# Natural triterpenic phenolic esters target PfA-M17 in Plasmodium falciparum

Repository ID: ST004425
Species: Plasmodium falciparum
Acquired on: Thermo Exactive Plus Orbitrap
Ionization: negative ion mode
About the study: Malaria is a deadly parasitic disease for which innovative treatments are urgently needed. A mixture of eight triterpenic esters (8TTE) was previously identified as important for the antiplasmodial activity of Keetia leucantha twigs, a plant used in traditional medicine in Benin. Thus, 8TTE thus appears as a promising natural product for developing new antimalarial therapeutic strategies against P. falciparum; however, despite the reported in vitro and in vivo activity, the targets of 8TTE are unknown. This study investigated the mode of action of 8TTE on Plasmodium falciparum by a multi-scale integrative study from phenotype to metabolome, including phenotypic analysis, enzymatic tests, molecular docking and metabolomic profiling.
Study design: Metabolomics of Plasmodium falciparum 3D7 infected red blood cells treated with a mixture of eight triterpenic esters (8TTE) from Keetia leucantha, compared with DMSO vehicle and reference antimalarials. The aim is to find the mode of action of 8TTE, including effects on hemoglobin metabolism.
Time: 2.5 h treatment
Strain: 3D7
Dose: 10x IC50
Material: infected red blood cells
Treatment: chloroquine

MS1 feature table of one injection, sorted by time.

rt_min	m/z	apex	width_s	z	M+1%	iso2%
9.03	87.008	1.5e6	3	-	-	-
9.03	185.042	1.4e6	19	1	7	-
9.03	160.998	8.6e5	20	-	-	-
9.03	171.027	7.6e5	21	1	6	-
9.04	116.928	6.0e5	24	-	-	-
9.06	127.001	1.0e6	21	1	4	-
9.07	103.040	4.1e6	4	1	5	-
9.07	87.008	1.7e6	4	1	4	-
9.07	169.047	6.3e5	18	1	8	-
9.08	130.050	1.7e6	2	-	-	-
9.08	158.118	1.2e6	21	-	-	-
9.08	178.972	1.2e6	19	-	-	-
9.09	103.040	4.3e6	14	-	-	-
9.09	217.002	1.6e6	23	-	-	-
9.09	219.086	1.3e6	26	1	10	-
9.09	156.990	1.1e6	22	-	-	-
9.09	468.128	6.4e5	7	1	17	-
9.09	159.066	5.8e5	31	-	-	-
9.10	96.969	4.6e6	7	-	-	-
9.10	87.008	1.9e6	5	-	-	-
9.11	130.050	4.5e6	4	1	5	-
9.11	143.991	1.4e6	2	-	-	-
9.12	146.965	3.7e6	2	-	-	-
9.12	88.040	6.1e5	7	-	-	-
9.13	143.991	2.6e6	5	-	-	-
9.13	119.946	1.1e6	5	-	-	-
9.14	97.965	2.2e6	2	-	-	-
9.14	188.017	8.7e5	5	-	-	-
9.14	99.962	7.4e5	7	-	-	-
9.15	130.050	4.4e6	4	1	5	-
9.20	159.965	9.0e5	11	-	-	-
9.21	141.017	4.1e6	4	-	-	-
9.21	254.135	7.7e5	8	1	9	-
9.25	143.991	2.7e6	9	-	-	-
9.26	87.008	9.2e5	2	-	-	-
9.27	371.119	5.8e5	7	1	16	-
9.30	171.986	1.1e6	6	1	4	-
9.30	188.017	9.5e5	5	1	4	-
9.30	119.946	9.0e5	5	-	-	-
9.31	308.124	1.4e6	8	1	15	-
9.33	111.020	1.2e6	7	1	4	-
9.34	169.011	1.7e6	4	-	-	-
9.35	103.040	5.6e6	4	-	-	-
9.35	178.972	1.2e6	5	-	-	-
9.37	89.024	2.1e6	2	-	-	-
9.37	156.990	1.3e6	16	-	-	-
9.38	194.095	1.7e6	18	-	-	-
9.38	159.066	6.5e5	17	-	-	-
9.38	196.092	6.1e5	19	-	-	-
9.39	89.024	2.3e6	15	1	4	-
9.39	195.042	9.9e5	14	1	8	41
9.39	160.998	7.4e5	15	-	-	-
9.40	211.073	1.4e6	14	1	8	30
9.40	116.928	6.5e5	19	-	-	-
9.41	96.969	4.9e6	13	-	-	-
9.41	223.019	2.4e6	15	1	7	-
9.41	217.002	2.2e6	15	-	-	-
9.41	219.086	1.5e6	18	1	10	-
9.41	178.972	1.4e6	13	1	2	-
9.41	115.040	1.3e6	9	1	6	-
9.41	116.972	1.2e6	14	-	-	-
9.41	127.001	1.1e6	15	-	-	-
9.41	154.928	7.7e5	13	-	-	-
9.41	155.001	6.6e5	16	-	-	-
9.41	171.027	6.4e5	18	-	-	-
9.42	185.042	2.1e6	18	-	-	-
9.42	121.031	6.4e5	15	-	-	-
9.42	181.009	5.8e5	15	-	-	-
9.44	169.048	8.5e5	19	1	7	-
9.46	99.006	6.7e5	12	-	-	-
9.46	174.956	6.6e5	27	-	-	-
9.47	201.025	1.0e6	23	1	12	14
9.48	110.975	8.4e5	6	-	-	-
9.49	218.139	3.7e6	17	-	-	-
9.49	158.118	2.6e6	20	1	9	-
9.49	100.040	1.1e6	15	-	-	-
9.49	144.967	9.2e5	18	-	-	-
9.51	158.025	2.8e6	13	2	10	-
9.51	119.034	8.8e5	18	-	-	-
9.51	141.092	6.8e5	65	-	-	-
9.51	217.107	6.8e5	26	-	-	-
9.52	200.165	2.1e6	11	-	-	-
9.53	214.181	2.5e6	10	-	-	-
9.54	267.065	1.2e6	8	1	8	4
9.55	339.038	2.6e6	11	1	9	4
9.55	217.002	2.3e6	6	-	-	-
9.55	226.144	8.7e5	30	-	-	-
9.59	200.165	2.3e6	8	-	-	-
9.59	300.134	1.2e6	7	1	17	75
9.59	313.080	8.7e5	23	-	-	-
9.59	237.091	8.5e5	17	-	-	-
9.60	214.181	3.3e6	7	1	13	-
9.60	218.139	2.7e6	6	-	-	-
9.60	213.037	1.1e6	10	1	7	-
9.60	251.014	5.9e5	11	1	8	-
9.61	169.011	4.7e6	17	1	6	1
9.61	206.967	7.5e5	10	1	4	-
9.63	197.006	4.2e6	5	1	7	1
9.66	158.118	1.5e6	6	-	-	-
9.75	993.652	5.1e6	6	2	78	-
9.76	540.052	3.2e6	10	1	16	3
9.76	601.076	1.3e6	8	2	41	-
9.80	214.180	2.9e6	9	1	0	-
9.85	200.165	2.4e6	4	-	-	-
9.85	201.025	1.0e6	5	-	-	-
9.88	223.019	1.4e6	4	-	-	-
9.89	218.139	3.3e6	49	-	-	-
9.92	200.165	3.5e6	5	-	-	-
9.92	215.184	2.9e6	5	-	-	-
9.92	213.017	2.5e6	7	1	5	-
9.92	223.019	2.2e6	3	-	-	-
9.93	194.095	7.9e5	26	-	-	-
9.94	306.076	9.8e5	38	1	12	-
9.95	158.118	2.7e6	28	1	9	-
9.96	263.070	5.7e5	7	1	11	-
10.01	320.091	4.1e6	8	1	12	4
10.06	177.076	8.6e5	8	1	7	-
10.07	200.165	4.1e6	15	1	12	-
10.07	217.002	2.9e6	28	-	-	-
10.07	173.002	1.8e6	7	1	5	4
10.07	309.108	1.3e6	10	-	-	-
10.07	178.972	1.3e6	38	-	-	-
10.07	230.175	1.1e6	34	-	-	-
10.17	223.019	2.5e6	18	-	-	-
10.17	245.113	2.5e6	11	1	11	-
10.17	312.157	6.5e5	35	-	-	-
10.17	373.306	5.8e5	38	-	-	-
10.17	282.168	5.7e5	30	-	-	-
10.18	276.198	4.0e6	22	-	-	-
10.20	259.129	8.3e5	11	1	14	-
10.23	377.112	7.0e5	8	1	15	-
10.26	320.091	6.3e5	9	1	11	-
10.29	405.030	2.4e6	8	1	12	2
10.29	647.063	1.9e6	6	1	19	5
10.29	421.004	1.3e6	8	1	11	-
10.29	345.009	8.0e5	8	1	12	-
10.29	669.045	5.8e5	6	1	23	-
10.36	217.002	2.9e6	12	-	-	-
10.36	185.042	2.3e6	39	-	-	-
10.36	142.020	7.7e5	75	-	-	-
10.37	274.202	9.5e5	38	-	-	-
10.39	296.183	5.0e6	34	1	15	-
10.39	276.198	4.6e6	13	-	-	-
10.39	223.019	2.5e6	13	-	-	-
10.39	158.118	2.1e6	13	-	-	-
10.39	155.032	1.0e6	20	-	-	-
10.39	115.040	1.0e6	19	-	-	-
10.39	156.990	9.0e5	39	-	-	-
10.39	310.168	8.4e5	33	1	12	-
10.39	181.009	6.5e5	36	-	-	-
10.40	275.201	1.1e6	35	-	-	-
10.40	227.053	6.4e5	7	-	-	-
10.41	242.175	8.0e5	24	-	-	-
10.42	145.050	3.4e6	8	1	8	2
10.43	148.007	1.1e6	6	1	4	5
10.43	205.028	6.1e5	6	1	7	16
10.43	127.040	5.9e5	6	-	-	-
10.44	215.184	5.7e6	6	1	6	-
10.45	442.193	1.1e6	9	1	19	-
10.45	390.285	6.0e5	33	-	-	-
10.45	429.368	5.9e5	30	-	-	-
10.45	277.201	5.9e5	35	-	-	-
10.48	369.020	1.3e6	3	1	11	-
10.48	445.015	7.7e5	3	1	9	-
10.49	695.085	2.2e6	3	1	23	-
10.49	710.096	7.0e5	3	1	23	-
10.52	294.254	1.6e6	5	1	18	-
10.52	289.212	1.5e6	15	1	16	-
10.52	665.103	8.2e5	3	1	19	-
10.53	259.129	5.6e6	5	1	11	1
10.53	345.238	2.6e6	5	1	17	-
10.53	229.011	1.4e6	5	1	5	-
10.53	339.039	1.3e6	6	1	8	5
10.53	523.082	1.2e6	4	1	15	-
10.53	359.290	9.7e5	5	1	19	-
10.53	212.129	8.7e5	5	1	11	-
10.53	290.196	8.7e5	5	1	18	-
10.53	285.217	8.4e5	5	1	17	-
10.53	344.243	7.8e5	6	1	16	56
10.53	240.160	7.1e5	5	1	13	-
10.53	321.058	7.0e5	4	1	8	-
10.53	210.149	6.3e5	6	1	17	-
10.53	540.204	5.8e5	6	1	22	-
10.54	158.025	3.7e6	5	1	2	-
10.54	343.040	2.1e6	5	1	11	-
10.54	201.025	2.1e6	42	-	-	-
10.54	321.194	1.6e6	6	1	20	29
10.54	237.091	8.6e5	6	1	9	-
10.54	136.076	8.5e5	5	1	8	-
10.54	521.066	6.1e5	4	1	15	-
10.55	172.900	9.4e5	6	-	-	-
10.55	174.898	9.4e5	6	-	-	-
10.57	199.001	1.2e6	6	1	5	-
10.58	321.100	6.3e5	10	1	19	37
10.59	201.025	4.0e6	16	1	7	-
10.59	297.056	1.0e6	9	-	-	-
10.59	299.053	6.4e5	9	1	15	17
10.61	329.082	3.9e6	9	1	15	65
10.61	205.028	1.1e6	7	1	8	6
10.61	234.975	8.8e5	28	1	7	39
